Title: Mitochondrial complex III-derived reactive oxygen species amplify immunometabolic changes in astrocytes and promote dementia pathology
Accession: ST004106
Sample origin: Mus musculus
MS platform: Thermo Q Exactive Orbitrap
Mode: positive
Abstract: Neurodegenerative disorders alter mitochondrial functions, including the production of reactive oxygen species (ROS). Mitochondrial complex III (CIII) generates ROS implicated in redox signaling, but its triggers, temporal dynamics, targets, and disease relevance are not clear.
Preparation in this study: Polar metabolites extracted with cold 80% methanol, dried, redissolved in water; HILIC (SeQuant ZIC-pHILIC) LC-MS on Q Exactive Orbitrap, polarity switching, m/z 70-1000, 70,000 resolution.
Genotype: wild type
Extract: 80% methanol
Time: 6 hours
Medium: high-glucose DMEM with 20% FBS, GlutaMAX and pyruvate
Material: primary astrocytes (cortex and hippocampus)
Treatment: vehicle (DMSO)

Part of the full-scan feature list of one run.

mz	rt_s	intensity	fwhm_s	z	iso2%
195.016	728	1.8e5	12	-	-
194.032	728	1.5e5	11	-	-
867.128	728	1.4e5	7	-	-
207.081	728	1.3e5	13	-	-
812.612	728	1.1e5	16	1	-
639.072	728	9.9e4	12	-	-
249.999	728	8.7e4	15	-	-
122.995	728	6.7e4	12	-	-
270.096	728	6.5e4	10	-	-
137.082	728	6.2e4	171	-	-
264.047	728	5.7e4	12	-	-
118.082	728	5.6e4	33	-	-
136.076	728	5.4e4	364	-	-
785.651	728	5.2e4	33	1	-
790.620	728	5.0e4	16	-	-
143.081	728	4.9e4	283	-	-
155.081	728	4.6e4	166	-	-
676.070	728	4.4e4	5	-	-
733.612	728	3.6e4	13	-	-
116.107	728	3.4e4	17	-	-
165.006	728	3.4e4	7	-	-
731.604	729	2.5e5	20	-	-
483.045	729	1.4e5	10	-	-
535.094	729	6.7e4	11	-	-
317.049	729	5.1e4	10	-	-
784.582	729	5.1e4	18	-	-
510.026	729	4.6e4	13	-	-
706.536	729	4.4e4	20	-	-
307.083	729	4.3e4	71	-	-
775.601	729	3.7e4	13	-	-
207.124	729	3.7e4	27	-	-
172.169	729	3.4e4	17	-	-
826.188	731	1.5e5	11	1	-
814.686	731	1.4e5	17	-	-
491.032	731	5.5e4	15	-	-
811.665	731	5.5e4	20	1	-
262.139	731	5.0e4	13	-	-
467.028	731	4.4e4	10	-	-
746.604	731	4.4e4	15	-	-
123.979	731	4.3e4	7	-	-
161.079	731	3.8e4	24	-	-
257.041	731	3.7e4	9	-	-
237.996	732	8.8e4	15	-	-
263.087	732	7.4e4	13	-	-
304.161	732	6.9e4	10	-	-
293.049	732	6.4e4	11	-	-
120.090	732	5.5e4	110	-	-
184.048	732	5.1e4	15	-	-
416.117	732	5.0e4	6	-	-
848.163	732	3.7e4	9	-	-
960.140	732	3.4e4	6	-	-
177.102	733	1.5e5	29	-	-
616.044	733	9.6e4	9	-	-
314.084	733	9.0e4	11	-	-
838.559	733	4.2e4	15	-	-
285.069	733	4.0e4	6	-	-
819.123	734	4.2e5	10	1	10
263.123	734	3.4e5	10	1	-
841.104	734	1.7e5	9	1	-
295.149	734	1.7e5	31	-	-
112.050	734	1.2e5	23	-	-
271.035	734	1.0e5	7	-	-
291.154	734	9.2e4	10	-	-
262.038	734	7.3e4	16	-	-
637.136	734	6.8e4	9	-	-
247.093	734	4.3e4	37	-	-
151.086	734	3.8e4	324	-	-
788.670	734	3.5e4	5	-	-
405.009	736	2.4e5	13	-	-
179.092	736	1.7e5	304	-	-
324.128	736	1.5e5	11	-	-
759.636	736	8.5e4	18	-	-
227.060	736	6.8e4	22	-	-
219.097	736	6.4e4	9	-	-
142.035	736	6.1e4	23	-	-
763.597	736	4.9e4	28	-	-
422.035	737	3.3e5	13	1	-
499.115	737	2.8e5	15	1	-
749.106	737	9.4e4	11	-	-
728.035	737	7.0e4	6	-	-
652.050	737	6.4e4	7	-	-
415.122	737	5.6e4	6	-	-
381.150	737	5.5e4	9	-	-
646.043	737	3.8e4	5	-	-
351.040	737	3.7e4	9	-	-
840.572	737	3.6e4	9	-	-
228.232	737	3.5e4	40	-	-
72.068	737	3.5e4	244	-	-
293.097	738	4.2e5	6	-	-
338.076	738	3.1e5	12	-	-
429.965	738	1.1e5	5	-	-
203.048	738	8.7e4	11	-	-
826.009	738	7.5e4	6	-	-
411.160	738	6.8e4	12	-	-
253.008	739	1.6e5	8	-	-
529.918	739	1.3e5	6	-	-
241.048	739	6.0e4	10	-	-
205.035	739	5.5e4	7	-	-
448.949	739	4.9e4	5	-	-
335.073	740	4.0e5	11	-	-
